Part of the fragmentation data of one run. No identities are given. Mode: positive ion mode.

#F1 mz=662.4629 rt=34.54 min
strong, over 15%: [327.075, 383.136, 439.198, 495.270, 551.324, 607.387, 608.388]
weak, up to 15%: [276.156, 314.232, 421.237]

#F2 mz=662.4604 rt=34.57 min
strong, over 15%: [327.070, 341.341, 383.135, 421.249, 422.238, 439.198, 495.269, 552.331, 607.387, 608.402]

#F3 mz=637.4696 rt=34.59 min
strong, over 15%: [314.225, 341.347, 358.254, 377.210, 385.365, 443.299, 458.304, 502.816, 530.313, 623.495]

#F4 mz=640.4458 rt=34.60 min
strong, over 15%: [314.745, 341.342, 375.190, 377.208, 385.351, 421.240, 529.358, 623.516, 631.927, 638.507]

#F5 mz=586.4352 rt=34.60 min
strong, over 15%: [362.181, 530.369, 583.487, 584.491, 586.440]
weak, up to 15%: [306.122, 318.205, 418.243, 474.307, 531.368]

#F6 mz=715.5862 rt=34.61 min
strong, over 15%: [101.062, 130.156, 367.225, 489.336, 586.442, 713.492]
weak, up to 15%: [124.068, 133.095, 369.365, 587.433]

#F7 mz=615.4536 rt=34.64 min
strong, over 15%: [133.085, 283.176, 358.767, 385.374, 415.248, 421.252, 597.457, 612.482, 613.471, 615.447]

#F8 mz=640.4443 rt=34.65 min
strong, over 15%: [133.082, 298.164, 327.192, 333.183, 341.335, 371.239, 385.373, 623.519, 624.511, 638.516]

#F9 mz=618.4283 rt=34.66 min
strong, over 15%: [276.156, 314.238, 342.334, 358.265, 421.238, 513.367, 529.367, 613.317, 615.435, 616.444]

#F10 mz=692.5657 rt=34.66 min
strong, over 15%: [255.241, 692.561]
weak, up to 15%: [256.236, 291.207, 309.200, 349.247, 526.215, 621.415, 689.489, 690.543]

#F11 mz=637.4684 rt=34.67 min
strong, over 15%: [89.060, 133.081, 254.134, 325.260, 356.293, 377.212, 386.359, 421.239, 623.501, 635.517]

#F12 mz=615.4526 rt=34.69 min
strong, over 15%: [133.083, 341.342, 353.226, 371.233, 385.368, 447.406, 597.470, 612.498, 613.474, 615.446]

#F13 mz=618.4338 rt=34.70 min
strong, over 15%: [333.178, 336.258, 341.348, 377.220, 385.365, 421.234, 513.376, 613.319, 616.442, 618.435]

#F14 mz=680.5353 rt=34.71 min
strong, over 15%: [383.142, 439.198, 440.204, 495.261, 607.394, 663.450, 664.448, 665.460]
weak, up to 15%: [327.076, 496.264]

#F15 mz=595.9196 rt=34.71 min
strong, over 15%: [133.083, 309.187, 314.235, 327.194, 341.338, 358.266, 377.203, 421.244, 422.232, 593.488]

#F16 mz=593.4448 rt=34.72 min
strong, over 15%: [89.053, 309.185, 327.207, 353.208, 377.208, 419.217, 421.253, 463.251, 579.464, 591.383]

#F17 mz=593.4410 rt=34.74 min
strong, over 15%: [133.080, 276.144, 283.174, 333.174, 341.328, 377.216, 385.363, 421.237, 459.286, 591.547]

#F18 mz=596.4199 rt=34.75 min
strong, over 15%: [133.091, 309.195, 333.175, 336.262, 341.343, 377.212, 471.334, 569.308, 579.480, 594.584]

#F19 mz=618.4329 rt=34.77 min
strong, over 15%: [133.081, 333.198, 341.332, 371.232, 377.207, 385.362, 421.236, 463.239, 613.342, 616.435]

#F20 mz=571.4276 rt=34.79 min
strong, over 15%: [283.182, 309.189, 327.199, 377.220, 397.246, 547.339, 552.444, 568.484, 569.310, 569.447]

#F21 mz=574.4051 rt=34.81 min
strong, over 15%: [133.087, 311.323, 336.257, 341.338, 377.203, 421.235, 443.320, 527.374, 557.419, 569.319]

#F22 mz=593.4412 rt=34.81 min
strong, over 15%: [283.172, 283.251, 287.148, 333.182, 341.342, 342.333, 377.206, 421.233, 579.479, 591.384]

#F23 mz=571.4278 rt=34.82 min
strong, over 15%: [133.086, 254.141, 353.214, 371.223, 385.364, 399.245, 419.214, 421.244, 427.306, 569.352]

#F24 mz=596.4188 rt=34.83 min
strong, over 15%: [133.088, 276.148, 327.198, 336.265, 358.252, 377.211, 569.309, 579.476, 580.482, 583.426]

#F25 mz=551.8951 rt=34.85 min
strong, over 15%: [285.280, 298.343, 299.342, 333.185, 343.320, 417.222, 419.228, 535.440, 536.454, 549.463]

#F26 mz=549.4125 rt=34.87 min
strong, over 15%: [283.175, 298.342, 333.189, 341.338, 343.316, 375.208, 385.377, 421.240, 503.296, 547.355]

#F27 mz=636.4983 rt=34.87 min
strong, over 15%: [101.053, 117.087, 133.085, 265.163, 503.307, 511.346, 621.434, 633.494, 634.478, 636.491]

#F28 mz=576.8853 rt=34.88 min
strong, over 15%: [101.012, 311.324, 341.337, 351.286, 369.369, 378.207, 455.477, 561.508, 574.516, 576.883]

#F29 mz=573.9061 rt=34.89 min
strong, over 15%: [276.156, 297.322, 333.186, 375.191, 377.218, 378.215, 385.372, 421.230, 569.304, 571.437]

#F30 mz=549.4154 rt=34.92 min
strong, over 15%: [133.085, 296.714, 298.362, 299.356, 304.262, 341.333, 385.383, 397.239, 525.286, 547.493]

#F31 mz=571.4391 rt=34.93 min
strong, over 15%: [133.076, 309.179, 333.189, 341.347, 371.226, 372.228, 377.210, 423.305, 568.571, 569.404]

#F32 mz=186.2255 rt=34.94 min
strong, over 15%: [130.161]
weak, up to 15%: [62.617]

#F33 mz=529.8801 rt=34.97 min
strong, over 15%: [104.999, 105.072, 265.187, 266.164, 301.292, 327.201, 377.222, 385.363, 525.288, 527.390]

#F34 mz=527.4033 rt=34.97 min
strong, over 15%: [102.121, 327.203, 342.336, 353.222, 384.227, 459.267, 481.245, 507.501, 509.397, 525.293]

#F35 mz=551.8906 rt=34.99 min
strong, over 15%: [298.347, 299.335, 313.167, 342.334, 343.316, 377.209, 419.214, 525.294, 535.478, 549.380]

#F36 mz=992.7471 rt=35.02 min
strong, over 15%: [105.062, 111.110, 133.083, 317.180, 324.971, 331.199, 371.082, 510.861, 713.387, 975.785]

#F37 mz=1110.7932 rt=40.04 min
strong, over 15%: [430.912, 566.888, 702.863, 838.835]
weak, up to 15%: [158.964, 294.940, 431.915, 471.939, 839.845, 974.825]

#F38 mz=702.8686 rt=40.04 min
strong, over 15%: [430.912]
weak, up to 15%: [158.963, 294.942, 431.918]

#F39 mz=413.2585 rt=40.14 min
strong, over 15%: [191.124, 279.192, 298.003, 301.146, 330.155, 411.316, 413.263]
weak, up to 15%: [269.206, 368.913, 376.278]

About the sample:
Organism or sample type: Bacillus
Instrument: micrOTOF-Q II
Study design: Marine bacteria isolates were grown in A1 liquid medium and extracted with ethyl acetate for molecular networking. Isolates are annotated with insecticidal and cytotoxic activity and origin.
Run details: material: bacterial culture extract; method: C18 reverse phase, ESI positive, micrOTOF-Q II; insecticidal activity class: C; setting: marine, Antarctica; extract: ethyl acetate; medium: A1 liquid medium
Project: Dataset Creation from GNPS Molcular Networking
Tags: Marine, Bacteria
Accession: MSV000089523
